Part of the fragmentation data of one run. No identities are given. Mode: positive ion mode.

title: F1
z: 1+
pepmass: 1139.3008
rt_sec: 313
ions:
  219.025: 4238
  245.020: 284
  425.083: 3369
  589.131: 10000

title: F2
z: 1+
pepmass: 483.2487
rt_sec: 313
ions:
  221.107: 10000
  235.123: 862
  236.130: 958
  249.137: 331
  303.183: 221
  305.199: 1545
  321.195: 1016
  483.248: 2294

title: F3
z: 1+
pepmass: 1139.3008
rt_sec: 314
ions:
  219.025: 4241
  245.021: 248
  425.083: 2732
  589.131: 10000

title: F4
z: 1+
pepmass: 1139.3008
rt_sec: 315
ions:
  219.026: 3918
  245.021: 316
  425.083: 4485
  589.131: 10000

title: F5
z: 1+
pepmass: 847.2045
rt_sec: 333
ions:
  104.069: 958
  123.078: 844
  163.062: 569
  184.072: 918
  200.135: 286
  239.056: 1790
  241.220: 235
  250.191: 171
  281.157: 282
  329.137: 526
  339.121: 308
  416.110: 270
  421.329: 820
  457.223: 420
  486.320: 306
  496.669: 325
  523.161: 662
  545.163: 3638
  547.145: 121
  551.309: 132
  561.289: 564
  569.096: 286
  800.375: 115
  847.202: 10000

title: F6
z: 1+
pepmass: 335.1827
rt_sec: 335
ions:
  105.070: 1664
  113.055: 642
  113.095: 399
  119.084: 900
  121.065: 747
  135.076: 760
  136.124: 387
  138.028: 1065
  142.078: 699
  147.080: 927
  153.052: 343
  154.030: 638
  156.093: 617
  171.114: 511
  172.069: 333
  179.101: 438
  180.106: 357
  181.073: 394
  183.041: 355
  183.073: 704
  189.164: 739
  194.107: 383
  195.114: 473
  206.081: 2040
  220.095: 490
  221.106: 10000
  235.123: 908
  251.129: 290

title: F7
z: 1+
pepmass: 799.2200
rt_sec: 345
ions:
  145.102: 334
  147.044: 388
  161.059: 313
  171.043: 405
  175.039: 219
  187.036: 4534
  197.020: 1538
  199.036: 1581
  211.033: 302
  215.031: 1401
  219.062: 2542
  229.046: 6201
  229.104: 220
  247.058: 10000
  263.126: 250
  339.053: 429
  367.110: 451
  411.105: 1617
  441.152: 319

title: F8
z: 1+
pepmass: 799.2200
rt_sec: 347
ions:
  104.109: 1765
  149.059: 1035
  154.004: 878
  171.024: 2727
  171.041: 1027
  187.039: 1156
  197.017: 3284
  199.038: 2842
  199.111: 742
  209.042: 1591
  211.034: 911
  215.031: 1212
  219.060: 3093
  229.046: 10000
  234.122: 844
  245.189: 1135
  247.056: 6772
  249.070: 947
  303.045: 947
  336.941: 880
  399.150: 1519
  411.101: 2549
  455.218: 1121
  458.203: 657
  484.156: 1070
  497.208: 814
  637.344: 1409
  684.009: 1346

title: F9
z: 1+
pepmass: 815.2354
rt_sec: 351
ions:
  147.040: 1326
  153.088: 1239
  157.105: 1447
  189.053: 2424
  193.023: 1387
  223.083: 2627
  225.073: 2457
  259.127: 1059
  265.065: 1506
  267.174: 1475
  277.064: 1600
  279.086: 1015
  347.171: 1377
  361.073: 1302
  369.132: 950
  420.133: 964
  427.027: 1414
  427.127: 1575
  432.136: 1155
  442.129: 1633
  443.093: 2615
  445.205: 1073
  457.112: 1903
  481.165: 2037
  518.243: 1624
  529.186: 10000
  571.259: 1392
  815.233: 6006

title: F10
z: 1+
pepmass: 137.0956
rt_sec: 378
ions:
  103.055: 1615
  107.049: 10000
  118.918: 334
  121.065: 1968

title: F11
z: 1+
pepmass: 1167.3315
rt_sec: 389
ions:
  175.037: 207
  203.055: 366
  207.060: 254
  217.025: 439
  219.026: 6396
  245.022: 494
  409.109: 228
  425.083: 5103
  587.167: 219
  603.145: 10000
  606.218: 213

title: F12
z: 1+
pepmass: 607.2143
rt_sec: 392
ions:
  109.065: 378
  111.042: 401
  116.073: 336
  121.061: 301
  123.078: 380
  129.091: 433
  141.070: 590
  155.087: 379
  159.113: 432
  160.047: 341
  161.094: 589
  171.146: 660
  176.047: 739
  184.070: 497
  189.053: 338
  189.091: 571
  302.155: 625
  325.098: 342
  335.190: 449
  348.177: 370
  391.165: 371
  395.108: 1456
  410.133: 10000
  435.225: 386
  547.281: 359
  547.362: 338
  549.256: 319
  607.219: 2035

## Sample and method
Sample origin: Oldenlandia diffusa
MS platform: 6545 Q-TOF LC/MS
Preparation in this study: 50% ethanol extract; LC-Q-TOF (Agilent 6545), positive ion mode, data-dependent acquisition.
Material: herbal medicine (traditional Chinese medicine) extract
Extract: 50% ethanol
Project: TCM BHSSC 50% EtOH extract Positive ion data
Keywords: TCM, 50% EtOH extract
Accession: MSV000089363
